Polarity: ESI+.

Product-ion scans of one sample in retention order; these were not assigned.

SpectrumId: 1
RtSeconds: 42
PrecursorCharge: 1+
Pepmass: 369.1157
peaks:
70.0655 [53]
74.0360 [38]
91.0744 [47]
102.0777 [50]
111.8551 [47]
124.9817 [57]
141.8676 [60]
161.0801 [53]
185.0426 [123]
207.0632 [138]
271.3263 [53]
272.8621 [76]
369.1156 [999]

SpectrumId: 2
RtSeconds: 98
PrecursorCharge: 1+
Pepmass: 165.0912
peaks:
84.9598 [999]
102.9703 [125]
120.0809 [152]
143.9968 [44]

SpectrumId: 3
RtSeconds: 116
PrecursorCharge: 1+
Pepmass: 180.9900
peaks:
72.9373 [112]
90.9477 [55]
113.9639 [999]
131.9745 [248]
141.9588 [235]
159.9691 [167]

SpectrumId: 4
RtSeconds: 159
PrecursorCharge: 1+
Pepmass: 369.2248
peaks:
62.0171 [34]
68.9109 [37]
70.0652 [37]
77.9305 [33]
81.0020 [40]
81.8860 [32]
113.9755 [39]
257.9582 [39]
258.7408 [37]
369.2245 [999]

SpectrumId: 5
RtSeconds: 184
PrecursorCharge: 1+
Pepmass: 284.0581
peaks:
97.0649 [43]
99.0441 [84]
125.0600 [49]
187.0056 [78]
225.0208 [80]
243.0317 [199]
245.0694 [59]
261.0420 [999]
262.0452 [154]
279.0529 [44]

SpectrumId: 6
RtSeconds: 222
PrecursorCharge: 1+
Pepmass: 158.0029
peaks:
55.9349 [153]
72.0811 [73]
72.9374 [60]
78.9972 [162]
88.9686 [42]
90.9477 [61]
90.9767 [302]
97.0077 [390]
106.9920 [822]
107.9505 [58]
112.0758 [47]
112.1122 [49]
113.9638 [234]
125.0028 [999]
128.9510 [254]
131.9746 [122]
135.9456 [136]
146.9616 [64]

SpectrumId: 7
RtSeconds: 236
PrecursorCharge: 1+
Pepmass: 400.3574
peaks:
58.0794 [49]
71.0858 [74]
93.0763 [46]
97.9287 [53]
99.0443 [52]
123.0417 [53]
123.8541 [44]
128.9537 [127]
301.0599 [57]
306.9709 [55]
350.8650 [51]
400.3575 [999]

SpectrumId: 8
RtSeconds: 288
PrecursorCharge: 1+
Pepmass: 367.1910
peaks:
57.0704 [40]
89.0597 [82]
90.9768 [62]
110.8980 [43]
123.0418 [60]
133.0865 [48]
152.9952 [226]
162.9791 [170]
180.9899 [999]
186.9120 [60]
193.0846 [52]
237.0520 [88]
239.9508 [43]
254.8991 [89]
255.0634 [53]
297.1858 [49]
347.1489 [44]

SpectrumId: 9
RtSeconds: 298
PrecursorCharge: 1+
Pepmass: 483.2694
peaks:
64.9779 [110]
90.9769 [54]
93.0701 [42]
299.2581 [51]
437.2635 [999]
438.2670 [298]

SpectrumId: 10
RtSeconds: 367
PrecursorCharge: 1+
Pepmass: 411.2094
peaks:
86.0965 [104]
132.1023 [43]
343.2221 [999]
344.2254 [234]

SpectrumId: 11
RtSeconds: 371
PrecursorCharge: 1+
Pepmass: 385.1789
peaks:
51.0630 [49]
58.0470 [55]
64.0895 [61]
72.9022 [64]
83.8773 [62]
121.1012 [77]
123.0418 [149]
202.9380 [63]
235.2882 [64]
241.0737 [70]
245.8055 [66]
315.7964 [76]
322.7591 [66]
343.2216 [449]
344.2252 [192]
375.1295 [87]
385.1782 [999]

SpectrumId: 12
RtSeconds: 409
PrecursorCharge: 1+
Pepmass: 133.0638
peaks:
86.0965 [179]
88.0043 [70]
89.0020 [999]
90.0008 [162]
92.0369 [66]
93.0448 [42]
98.0073 [379]
99.0061 [82]
117.9597 [322]
119.9572 [69]
133.0637 [238]

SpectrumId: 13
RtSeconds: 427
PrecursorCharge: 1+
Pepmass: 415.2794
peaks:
119.0859 [98]
123.0417 [41]
133.0238 [820]
327.2270 [999]
328.2306 [238]
415.2796 [439]

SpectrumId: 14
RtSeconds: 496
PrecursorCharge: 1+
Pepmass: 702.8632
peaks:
90.9766 [617]
158.9641 [596]
226.9514 [999]
362.9263 [96]

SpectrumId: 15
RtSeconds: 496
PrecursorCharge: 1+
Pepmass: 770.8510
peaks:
90.9766 [503]
158.9641 [595]
226.9515 [999]
362.9259 [111]

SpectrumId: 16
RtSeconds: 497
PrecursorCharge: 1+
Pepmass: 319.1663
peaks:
64.9777 [44]
90.9767 [98]
182.8947 [42]
184.8893 [999]
252.8764 [145]
319.1667 [782]

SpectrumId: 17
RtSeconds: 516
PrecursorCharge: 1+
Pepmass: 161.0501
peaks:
55.9349 [188]
72.0811 [100]
72.9374 [108]
80.9451 [84]
84.9598 [332]
88.9684 [79]
90.9475 [112]
113.9639 [354]
114.9565 [84]
116.9662 [107]
116.9720 [106]
120.0236 [117]
128.9509 [256]
131.9744 [140]
132.9700 [204]
138.0344 [999]
138.9861 [76]
139.0297 [130]
139.9824 [477]
140.0301 [182]
146.9615 [93]
161.0501 [331]
